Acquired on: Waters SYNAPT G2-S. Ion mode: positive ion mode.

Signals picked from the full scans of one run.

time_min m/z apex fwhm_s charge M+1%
5.59 173.9306 3.2e2 105 - -
5.59 101.9650 2.7e2 28 - -
5.67 100.9568 2.1e3 247 - -
5.73 777.4002 1.6e3 12 - -
5.79 331.2076 1.2e3 17 - -
5.87 449.2689 9.0e2 24 - -
7.00 823.2954 2.6e3 17 - -
7.00 823.2018 2.0e3 26 - -
7.15 822.8317 2.0e3 38 - -
7.27 118.0861 1.9e3 67 - -
7.27 277.1404 1.6e3 21 - -
7.35 849.3719 1.8e3 45 - -
7.35 140.0677 1.5e3 54 - -
7.35 814.5147 1.2e3 26 - -
7.35 184.8855 1.1e3 29 - -
7.55 521.3035 1.3e3 24 - -
7.55 171.1487 8.3e2 29 - -
7.63 117.9593 1.4e3 62 - -
7.69 847.9204 1.7e3 29 - -
7.75 141.9832 2.6e3 93 - -
7.84 103.0757 8.7e2 24 - -
7.90 799.4886 2.9e3 26 - -
7.90 173.0784 1.0e3 38 - -
7.98 561.8662 2.6e3 24 - -
7.98 605.8925 2.3e3 24 - -
8.04 651.3883 2.1e3 29 - -
8.04 133.0632 1.4e3 55 - -
8.12 461.2699 1.6e3 41 - -
8.24 245.1538 2.5e3 21 - -
8.24 625.3714 2.3e3 17 - -
8.39 686.0823 2.8e3 26 - -
8.39 815.4925 2.6e3 33 - -
8.62 626.3832 2.9e3 34 - -
8.74 310.2038 2.8e3 25 - -
10.52 730.4457 2.7e3 38 - -
10.67 723.2868 2.9e3 41 - -
10.81 716.7779 2.7e3 22 - -
10.87 712.4594 2.9e3 54 - -
10.87 728.9522 2.4e3 42 - -
10.95 802.4948 2.9e3 37 - -
10.95 749.6715 2.8e3 41 - -
10.95 781.2947 2.6e3 25 - -
10.95 722.6608 2.5e3 25 - -
10.95 689.4475 2.5e3 21 - -
10.95 676.2644 2.3e3 21 - -
10.95 646.4033 2.2e3 49 - -
11.01 768.3029 2.9e3 29 - -
11.01 668.4101 2.9e3 21 - -
11.01 820.5204 2.8e3 46 - -
11.01 693.7704 2.6e3 24 - -
11.01 711.6430 2.5e3 33 - -
11.01 700.9424 2.4e3 25 - -
11.01 773.8806 2.2e3 21 - -
11.01 662.9117 2.1e3 29 - -
11.09 676.4320 2.9e3 33 - -
11.09 731.0745 2.9e3 20 - -
11.09 744.0591 2.7e3 20 - -
11.09 732.6325 2.6e3 16 - -
11.09 748.1321 2.2e3 46 - -
11.09 668.0151 2.1e3 20 - -
11.15 761.2857 3.0e3 34 - -
11.15 764.6722 2.6e3 37 - -
11.15 718.6181 2.6e3 29 - -
11.21 678.4258 2.6e3 49 - -
11.21 763.2904 2.1e3 25 - -
11.21 749.4671 2.0e3 83 - -
11.21 718.1221 1.7e3 17 - -
11.21 827.5249 1.7e3 25 - -
11.29 761.4916 2.8e3 50 - -
11.29 704.1038 2.8e3 49 - -
11.29 752.6728 2.7e3 34 - -
11.29 774.9825 2.6e3 41 - -
11.29 697.1057 2.5e3 32 - -
11.29 680.2582 2.4e3 29 - -
11.29 723.2599 2.2e3 17 - -
11.29 713.2733 2.2e3 37 - -
11.29 711.1142 2.1e3 36 - -
11.29 636.3900 1.9e3 25 - -
11.29 647.4086 1.9e3 34 - -
11.29 742.6817 1.8e3 22 - -
11.35 665.4060 2.7e3 32 - -
11.35 706.7717 2.5e3 29 - -
11.35 764.2783 2.1e3 24 - -
11.35 755.6752 2.1e3 34 - -
11.35 745.9589 1.6e3 34 - -
11.35 725.2609 1.4e3 29 - -
11.43 708.8470 2.5e3 37 - -
11.43 746.4801 2.4e3 62 - -
11.43 643.4013 2.3e3 42 - -
11.43 824.5249 1.7e3 46 - -
11.43 709.2386 1.6e3 41 - -
11.43 799.9989 1.5e3 29 - -
11.49 798.5047 2.7e3 46 - -
11.49 802.5073 2.2e3 53 - -
11.49 671.4257 2.0e3 49 - -
11.49 675.2479 1.9e3 29 - -
11.57 689.4289 2.9e3 29 - -
11.57 741.4633 2.6e3 24 - -
11.57 695.9406 2.2e3 32 - -
11.57 669.4142 2.1e3 46 - -
11.57 784.6907 1.9e3 16 - -
11.57 801.5098 1.9e3 17 - -
11.57 754.6883 1.7e3 24 - -
11.57 719.1198 1.7e3 34 - -
11.57 764.0903 1.6e3 29 - -
11.57 713.7757 1.6e3 24 - -
11.57 815.5125 1.5e3 42 - -
11.57 657.2567 1.5e3 24 - -
11.57 720.9481 1.4e3 29 - -
11.57 796.6956 1.4e3 29 - -
11.63 704.4465 2.8e3 37 - -
11.63 653.4071 2.8e3 25 - -
11.63 753.4724 2.5e3 61 - -
11.63 720.6474 2.3e3 24 - -
11.63 778.4927 2.3e3 86 - -
11.63 650.4061 2.2e3 53 3 85
11.63 762.4940 2.2e3 41 - -
11.63 723.6222 1.9e3 29 - -
11.63 733.4778 1.7e3 20 - -
11.63 722.9569 1.6e3 29 - -
11.63 716.4654 1.5e3 34 - -
11.63 694.8579 1.3e3 37 - -
11.69 807.5161 2.1e3 32 - -
11.69 716.7733 2.0e3 25 - -
11.69 712.9608 1.6e3 20 - -
11.69 700.4484 1.4e3 64 - -
11.69 772.4781 1.2e3 37 - -
11.77 719.4659 2.7e3 32 1 61
11.77 784.5038 1.6e3 34 - -
11.77 712.4489 1.6e3 78 - -
11.77 740.1333 1.6e3 25 - -
11.77 707.4345 1.3e3 25 - -
11.83 808.4975 2.0e3 29 - -
11.83 687.4246 2.0e3 20 - -
11.83 836.5315 1.8e3 41 - -
11.83 750.4660 1.8e3 57 3 71
11.83 691.4400 1.6e3 57 - -
11.83 702.4500 1.6e3 20 - -
11.83 711.2803 1.5e3 32 - -
11.83 778.8895 1.3e3 20 - -
11.91 745.4831 2.1e3 32 - -
11.91 743.4593 2.0e3 32 - -
11.91 752.4681 2.0e3 61 - -
11.97 747.4784 2.6e3 29 - -
11.97 767.4746 2.4e3 42 - -
11.97 701.6075 1.3e3 20 - -
11.97 730.1298 1.3e3 29 - -
11.97 715.9460 1.1e3 42 - -
11.97 727.9534 1.1e3 45 2 133
12.05 792.4958 2.2e3 15 - -
12.05 693.4442 2.0e3 32 - -
12.05 723.4685 1.9e3 62 - -
12.05 789.5024 1.7e3 54 - -
12.05 752.6688 1.7e3 32 - -
12.05 756.4879 1.5e3 32 - -
12.05 788.5062 1.5e3 49 - -
12.05 771.4961 1.5e3 66 - -
12.05 664.4183 1.4e3 37 - -
12.05 730.4736 1.3e3 41 - -
12.05 171.1491 1.2e3 77 - -
12.05 678.4422 1.0e3 45 - -
12.11 790.4930 2.0e3 54 - -
12.17 724.4573 2.2e3 17 - -
12.17 780.5040 1.8e3 42 - -
12.17 732.4490 1.8e3 32 - -
12.17 711.4492 1.7e3 41 - -
12.17 658.4181 1.2e3 34 - -
12.17 821.5260 1.1e3 61 - -
12.17 754.9694 1.1e3 37 - -
12.25 766.4845 1.9e3 62 - -
12.25 736.4521 1.7e3 41 - -
12.25 803.5053 1.6e3 37 - -
12.31 723.4532 1.7e3 32 - -
12.31 713.4541 1.7e3 52 - -
12.31 736.4719 1.2e3 37 - -
12.31 727.6295 8.0e2 37 - -
12.45 780.5468 1.3e3 52 - -
12.45 672.4249 1.2e3 42 - -
12.45 838.5273 1.2e3 29 - -
12.45 798.5108 1.1e3 37 - -
12.45 700.7762 1.0e3 32 - -
12.59 758.6708 1.3e3 36 - -
12.59 810.5987 1.3e3 20 - -
12.59 828.5162 1.1e3 45 - -
12.65 279.0924 1.3e3 81 - -
12.65 783.4927 1.2e3 41 - -
12.65 792.5030 1.1e3 41 - -
12.73 690.4306 1.6e3 49 - -
12.73 727.4419 1.1e3 32 - -
12.73 779.1520 1.1e3 37 - -
12.78 706.4525 1.3e3 29 - -
12.78 708.4437 1.3e3 36 - -
12.78 784.5104 1.0e3 37 - -
12.78 755.9740 9.1e2 37 - -
12.78 199.1807 9.0e2 29 - -
12.87 810.5266 1.5e3 40 - -
12.87 748.4750 1.3e3 41 - -
12.87 187.1259 7.7e2 33 - -
13.00 793.5033 1.7e3 37 - -
13.00 758.4784 1.4e3 49 - -
